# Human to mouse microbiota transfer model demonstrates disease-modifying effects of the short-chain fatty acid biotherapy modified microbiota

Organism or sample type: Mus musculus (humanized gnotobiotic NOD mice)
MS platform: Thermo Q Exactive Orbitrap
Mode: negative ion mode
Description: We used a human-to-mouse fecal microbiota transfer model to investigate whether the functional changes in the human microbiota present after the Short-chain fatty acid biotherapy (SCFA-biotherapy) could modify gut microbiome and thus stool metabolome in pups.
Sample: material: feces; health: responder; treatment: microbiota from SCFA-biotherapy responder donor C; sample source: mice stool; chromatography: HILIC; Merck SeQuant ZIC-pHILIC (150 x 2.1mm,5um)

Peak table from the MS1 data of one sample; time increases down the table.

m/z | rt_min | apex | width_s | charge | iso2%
336.109 | 9.85 | 3.2e5 | 34 | - | -
493.098 | 9.85 | 2.4e5 | 27 | - | -
279.038 | 9.86 | 9.2e5 | 13 | - | -
216.034 | 9.86 | 5.4e5 | 19 | - | -
181.018 | 9.86 | 5.4e5 | 14 | - | -
147.045 | 9.86 | 4.5e5 | 15 | - | -
233.012 | 9.86 | 3.5e5 | 15 | - | -
563.139 | 9.86 | 3.2e5 | 27 | - | -
196.000 | 9.86 | 2.9e5 | 19 | - | -
342.081 | 9.86 | 2.9e5 | 15 | - | -
149.045 | 9.86 | 2.8e5 | 18 | - | -
173.093 | 9.86 | 2.5e5 | 47 | - | -
317.135 | 9.86 | 2.4e5 | 13 | - | -
327.072 | 9.88 | 7.5e5 | 23 | - | -
227.067 | 9.88 | 7.2e5 | 47 | - | -
184.073 | 9.88 | 5.3e5 | 25 | - | -
290.124 | 9.88 | 5.3e5 | 64 | - | -
279.109 | 9.88 | 3.9e5 | 24 | - | -
303.157 | 9.88 | 2.8e5 | 15 | - | -
169.062 | 9.88 | 2.4e5 | 35 | - | -
301.035 | 9.88 | 2.1e5 | 25 | - | -
169.051 | 9.89 | 6.2e5 | 21 | - | -
244.066 | 9.89 | 4.1e5 | 15 | - | -
281.035 | 9.89 | 3.5e5 | 18 | - | -
228.051 | 9.89 | 3.4e5 | 25 | - | -
156.078 | 9.89 | 2.3e5 | 17 | - | -
305.036 | 9.91 | 3.4e5 | 15 | - | -
412.124 | 9.91 | 3.0e5 | 36 | - | -
196.993 | 9.91 | 2.8e5 | 17 | - | -
327.023 | 9.91 | 2.6e5 | 16 | - | -
530.128 | 9.91 | 2.3e5 | 8 | - | -
174.099 | 9.92 | 2.3e6 | 15 | - | -
165.023 | 9.92 | 1.3e6 | 35 | - | -
259.118 | 9.92 | 8.5e5 | 16 | - | -
240.053 | 9.92 | 4.1e5 | 18 | - | -
275.103 | 9.92 | 4.0e5 | 26 | - | -
247.028 | 9.92 | 3.8e5 | 18 | - | -
249.007 | 9.92 | 3.6e5 | 19 | - | -
90.028 | 9.92 | 2.8e5 | 21 | - | -
325.093 | 9.92 | 2.3e5 | 23 | - | -
111.045 | 9.92 | 2.1e5 | 27 | - | -
514.325 | 9.94 | 5.4e5 | 125 | - | -
356.147 | 9.94 | 3.9e5 | 29 | - | -
316.103 | 9.94 | 3.5e5 | 108 | - | -
225.052 | 9.94 | 2.9e5 | 35 | - | -
287.023 | 9.94 | 2.4e5 | 8 | - | -
149.082 | 9.94 | 2.4e5 | 18 | - | -
424.208 | 9.94 | 2.3e5 | 19 | - | -
244.082 | 9.95 | 2.1e6 | 55 | - | -
292.104 | 9.95 | 6.9e5 | 49 | - | -
261.062 | 9.95 | 6.5e5 | 35 | - | -
261.134 | 9.95 | 5.5e5 | 24 | - | -
270.061 | 9.95 | 3.7e5 | 33 | - | -
163.025 | 9.95 | 2.4e5 | 25 | - | -
335.133 | 9.95 | 2.4e5 | 14 | - | -
324.080 | 9.95 | 2.4e5 | 18 | - | -
282.044 | 9.95 | 2.1e5 | 18 | - | -
205.072 | 9.97 | 2.3e6 | 48 | - | -
248.057 | 9.97 | 3.6e5 | 21 | - | -
246.142 | 9.97 | 3.2e5 | 12 | - | -
381.166 | 9.97 | 2.4e5 | 16 | - | -
201.113 | 9.99 | 1.4e6 | 58 | - | -
206.976 | 9.99 | 6.8e5 | 15 | - | -
219.175 | 9.99 | 2.8e5 | 95 | - | -
278.089 | 9.99 | 2.7e5 | 56 | - | -
122.066 | 10.00 | 6.6e5 | 12 | - | -
207.013 | 10.00 | 4.0e5 | 12 | - | -
114.020 | 10.00 | 3.3e5 | 17 | - | -
263.023 | 10.00 | 3.3e5 | 17 | - | -
315.120 | 10.00 | 3.1e5 | 61 | - | -
215.104 | 10.00 | 2.8e5 | 26 | - | -
245.139 | 10.02 | 2.5e6 | 13 | - | -
218.103 | 10.02 | 7.3e5 | 56 | - | -
268.094 | 10.02 | 4.8e5 | 10 | - | -
268.997 | 10.02 | 2.4e5 | 12 | - | -
323.077 | 10.03 | 1.2e6 | 27 | - | -
265.119 | 10.03 | 1.2e6 | 12 | - | -
659.333 | 10.03 | 7.8e5 | 14 | - | -
174.041 | 10.03 | 7.0e5 | 19 | - | -
188.093 | 10.03 | 5.5e5 | 74 | - | -
412.054 | 10.03 | 4.9e5 | 12 | - | -
171.030 | 10.03 | 3.9e5 | 29 | - | -
251.023 | 10.03 | 2.4e5 | 11 | - | -
196.109 | 10.03 | 2.3e5 | 10 | - | -
357.250 | 10.03 | 2.3e5 | 15 | - | -
366.118 | 10.03 | 2.2e5 | 13 | - | -
395.145 | 10.03 | 2.1e5 | 15 | - | -
228.979 | 10.05 | 2.2e6 | 15 | 1 | -
204.981 | 10.05 | 5.2e5 | 15 | - | -
379.150 | 10.05 | 4.7e5 | 22 | - | -
268.971 | 10.05 | 3.9e5 | 15 | - | -
280.082 | 10.05 | 3.3e5 | 55 | - | -
268.059 | 10.05 | 2.4e5 | 26 | - | -
327.119 | 10.06 | 6.1e5 | 30 | - | -
206.981 | 10.06 | 5.9e5 | 12 | - | -
207.023 | 10.06 | 3.5e5 | 9 | - | -
171.041 | 10.06 | 3.1e5 | 25 | - | -
245.078 | 10.06 | 3.0e5 | 7 | - | -
122.061 | 10.06 | 2.6e5 | 48 | - | -
334.060 | 10.06 | 2.3e5 | 22 | - | -
